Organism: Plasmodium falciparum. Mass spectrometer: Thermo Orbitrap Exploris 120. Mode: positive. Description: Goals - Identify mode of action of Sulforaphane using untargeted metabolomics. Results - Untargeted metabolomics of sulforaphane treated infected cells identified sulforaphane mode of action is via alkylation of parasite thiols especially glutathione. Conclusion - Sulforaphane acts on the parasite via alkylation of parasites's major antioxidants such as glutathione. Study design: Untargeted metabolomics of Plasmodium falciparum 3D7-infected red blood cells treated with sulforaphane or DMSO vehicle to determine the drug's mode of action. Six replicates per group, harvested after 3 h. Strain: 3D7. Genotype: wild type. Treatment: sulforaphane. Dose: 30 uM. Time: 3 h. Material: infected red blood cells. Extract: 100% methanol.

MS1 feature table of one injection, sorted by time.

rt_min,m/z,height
3.43,702.564,5.5e5
3.43,194.118,3.1e5
3.45,203.085,1.4e6
3.45,833.588,3.9e5
3.45,717.562,3.4e5
3.46,690.507,1.8e6
3.46,212.092,9.1e5
3.46,777.612,8.1e5
3.46,725.532,6.6e5
3.46,209.165,5.2e5
3.46,810.529,4.5e5
3.46,690.434,4.4e5
3.46,794.590,4.4e5
3.46,89.955,3.8e5
3.46,190.148,3.0e5
3.46,752.526,3.0e5
3.48,348.773,1.6e6
3.48,757.622,7.3e5
3.48,90.067,6.7e5
3.48,228.173,4.3e5
3.48,79.614,3.7e5
3.48,247.167,3.6e5
3.48,617.180,3.3e5
3.50,171.113,2.2e6
3.50,198.076,5.4e5
3.50,755.542,4.4e5
3.50,687.576,4.0e5
3.50,245.150,3.7e5
3.50,80.037,3.0e5
3.50,82.281,2.6e5
3.50,125.071,2.1e5
3.51,706.595,7.5e5
3.51,802.689,3.8e5
3.51,678.507,3.4e5
3.51,810.653,2.7e5
3.53,577.519,8.9e5
3.53,632.525,5.8e5
3.53,839.633,5.7e5
3.54,87.848,7.7e5
3.54,734.613,6.7e5
3.54,166.086,3.9e5
3.54,738.541,2.6e5
3.56,195.123,1.3e6
3.56,184.073,1.2e6
3.56,635.544,8.1e5
3.56,766.575,6.7e5
3.56,620.598,4.8e5
3.56,760.488,4.7e5
3.56,760.669,4.5e5
3.56,756.589,4.3e5
3.56,190.107,4.2e5
3.56,749.532,4.2e5
3.56,792.574,4.0e5
3.56,626.571,3.2e5
3.56,90.179,3.2e5
3.56,172.133,3.1e5
3.56,687.201,2.3e5
3.56,82.840,2.1e5
3.57,776.559,1.9e6
3.57,90.067,7.3e5
3.57,814.557,6.7e5
3.57,809.654,4.3e5
3.57,786.527,3.6e5
3.57,313.274,3.0e5
3.59,661.559,1.1e6
3.59,795.610,4.3e5
3.59,797.625,4.0e5
3.59,774.545,3.5e5
3.59,330.337,2.8e5
3.60,671.824,5.1e5
3.60,704.559,3.2e5
3.60,114.091,3.2e5
3.60,650.634,2.4e5
3.60,302.305,2.3e5
3.60,613.183,2.3e5
3.62,659.545,4.1e5
3.63,779.578,8.1e5
3.63,680.480,6.0e5
3.63,414.235,4.9e5
3.63,213.095,3.7e5
3.63,338.342,3.4e5
3.63,365.207,2.6e5
3.65,729.563,4.4e5
3.65,180.102,2.5e5
3.65,85.172,2.4e5
3.66,760.656,6.1e5
3.66,538.163,3.3e5
3.66,203.139,3.0e5
3.66,642.595,2.1e5
3.68,837.547,8.9e5
3.68,719.576,5.2e5
3.68,166.086,4.7e5
3.68,617.180,3.4e5
3.68,758.626,3.3e5
3.68,865.579,3.2e5
3.68,239.139,3.1e5
3.68,690.545,2.8e5
3.68,214.099,2.2e5
3.69,81.842,4.0e5
3.69,288.093,3.5e5
